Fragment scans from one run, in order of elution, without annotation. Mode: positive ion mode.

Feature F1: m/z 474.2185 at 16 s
MZ: [133.105,133.060,132.101,130.086,86.097]
abundance: [9.1,10.8,100.0,31.4,32.9]

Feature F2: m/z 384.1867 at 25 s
MZ: [203.050,177.101,161.077,160.075,152.070,133.106,132.102,86.097]
abundance: [10.7,5.2,4.1,30.4,5.8,6.5,100.0,51.4]

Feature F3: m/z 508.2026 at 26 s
MZ: [167.089,166.086,160.075,149.059,131.048,121.084,120.080]
abundance: [13.6,100.0,3.5,7.3,4.3,7.4,92.8]

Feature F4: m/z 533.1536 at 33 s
MZ: [355.098,281.068,279.036,272.064,261.030,209.049,200.044,191.040,153.074,152.070]
abundance: [22.0,45.7,16.9,15.1,7.6,16.6,35.2,18.8,16.0,100.0]

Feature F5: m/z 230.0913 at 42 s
MZ: [230.092,215.066,213.063,203.081,162.055,142.084,138.064,137.060,134.060,119.045]
abundance: [100.0,7.0,10.7,7.0,12.1,7.6,5.8,10.6,5.2,7.9]

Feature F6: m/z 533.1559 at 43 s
MZ: [399.081,362.095,356.106,355.099,353.086,281.069,200.043,192.039,191.039,185.042]
abundance: [9.5,10.4,13.4,100.0,18.6,21.6,29.9,9.5,19.6,10.6]

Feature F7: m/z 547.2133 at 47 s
MZ: [206.101,205.097,189.074,188.070,146.060]
abundance: [3.5,28.5,12.6,100.0,9.1]

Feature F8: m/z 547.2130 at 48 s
MZ: [206.100,205.097,189.073,188.070,146.060]
abundance: [3.9,27.2,13.0,100.0,9.0]

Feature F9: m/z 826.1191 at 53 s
MZ: [623.032,622.029,205.097,203.052,188.070]
abundance: [15.3,100.0,13.1,4.0,25.4]

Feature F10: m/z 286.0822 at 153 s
MZ: [286.084,258.088,231.078,214.051,204.085,203.081,186.054,176.069,174.056]
abundance: [11.8,28.7,18.5,3.7,9.0,100.0,6.3,3.1,3.3]

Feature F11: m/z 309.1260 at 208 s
MZ: [292.100,274.092,246.097,222.056,221.052,206.026,205.048,204.047,179.038,178.031]
abundance: [8.5,8.4,11.9,5.8,9.9,8.3,5.9,100.0,24.0,21.8]

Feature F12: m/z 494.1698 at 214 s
MZ: [491.199,215.067,194.090,193.085,177.053,162.062,161.059,145.050,133.063,105.071]
abundance: [5.3,33.3,4.2,56.0,5.3,16.3,100.0,4.1,27.3,6.6]

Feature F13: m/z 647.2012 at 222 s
MZ: [341.123,340.118,309.096,308.092,276.063,193.084,191.071,191.051,179.048,162.019]
abundance: [23.1,100.0,13.4,52.4,11.4,6.9,29.1,13.7,11.3,8.4]

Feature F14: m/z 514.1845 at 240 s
MZ: [208.105,207.102,192.076,177.086,177.053,176.083,175.077,163.040,161.061,145.029]
abundance: [14.3,100.0,4.6,13.6,27.1,57.0,5.2,6.1,6.0,8.0]

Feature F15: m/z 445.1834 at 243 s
MZ: [445.180,443.192]
abundance: [100.0,5.5]

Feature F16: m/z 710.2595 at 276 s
MZ: [309.093,308.092,209.080,194.089,193.085,181.087,179.049,177.056,149.057,133.064]
abundance: [6.4,30.2,35.1,12.9,100.0,8.0,22.1,11.9,7.0,7.3]

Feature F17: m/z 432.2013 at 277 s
MZ: [328.127,327.123,193.085,192.078,191.070,177.055,173.059,161.059,133.063,132.056]
abundance: [9.4,35.2,20.0,100.0,52.3,13.2,27.7,10.1,9.9,9.5]

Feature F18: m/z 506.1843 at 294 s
MZ: [354.137,353.140,312.094,194.087,193.084,191.069,167.069,165.093,161.060,105.068]
abundance: [6.0,37.7,9.0,16.3,100.0,21.3,29.6,16.1,12.2,6.6]

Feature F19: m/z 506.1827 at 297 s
MZ: [461.184,354.144,353.137,312.088,194.086,193.086,191.071,167.071,165.091,133.066]
abundance: [15.4,9.2,30.3,11.1,9.5,100.0,37.7,20.5,12.1,19.1]

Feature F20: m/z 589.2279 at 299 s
MZ: [589.225,558.015,530.311,427.172,380.137,379.132,365.126,216.076,168.067]
abundance: [100.0,4.4,5.0,17.0,6.7,17.1,10.5,9.4,4.8]

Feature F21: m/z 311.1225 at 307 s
MZ: [272.056,258.041,254.046,240.030,217.061,208.058,194.094,180.078,179.071,147.045]
abundance: [100.0,62.3,52.5,34.1,97.8,33.9,42.4,64.8,42.1,36.4]

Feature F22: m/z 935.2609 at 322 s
MZ: [935.261,733.204,732.198,731.195,179.062,178.060,177.055]
abundance: [100.0,6.8,15.2,47.9,4.5,9.9,30.8]

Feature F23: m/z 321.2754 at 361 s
MZ: [321.277,210.155,209.150,139.072,127.076]
abundance: [14.8,11.3,100.0,6.8,3.0]

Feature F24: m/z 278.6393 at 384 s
MZ: [240.100,216.978,184.074,181.027,180.957,154.942,136.931,124.999,104.108,86.097]
abundance: [34.4,20.7,100.0,18.1,19.0,16.2,16.7,70.8,20.7,20.3]

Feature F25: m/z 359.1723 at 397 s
MZ: [337.204,311.065,278.147,237.063,228.058,167.023,156.036,149.012,147.031,131.001]
abundance: [25.9,23.5,26.5,21.8,20.2,20.1,100.0,42.5,22.1,28.7]

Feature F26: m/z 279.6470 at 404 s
MZ: [240.100,216.978,198.968,184.074,180.957,154.941,136.931,125.000,104.108,86.097]
abundance: [29.4,20.4,17.5,100.0,15.4,14.5,15.4,68.2,24.0,22.9]

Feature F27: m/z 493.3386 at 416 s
MZ: [331.282,314.281,313.272,311.259,257.249,239.239,185.074,184.073,137.130,83.086]
abundance: [7.5,11.5,72.4,4.9,9.0,31.5,5.1,100.0,4.9,7.5]

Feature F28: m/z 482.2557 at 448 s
MZ: [338.278,337.274,183.038,155.009,148.997,127.018,107.084,95.085,81.071]
abundance: [19.8,100.0,3.5,3.1,37.6,3.5,3.8,9.4,5.0]

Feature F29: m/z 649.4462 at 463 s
MZ: [649.450,337.109]
abundance: [100.0,4.3]

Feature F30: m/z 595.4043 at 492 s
MZ: [337.195,336.192,335.189,318.183,317.179]
abundance: [4.0,21.7,100.0,11.6,66.8]

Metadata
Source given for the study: food metagenome
MS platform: maXis
Food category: food_source_plant
Method: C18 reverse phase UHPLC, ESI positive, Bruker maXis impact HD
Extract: ethanol-water (19:1)
Material: Banana_raw
Setting: solid material, frozen
Project: GFOP - Food - Beverage - Data set 1
Accession: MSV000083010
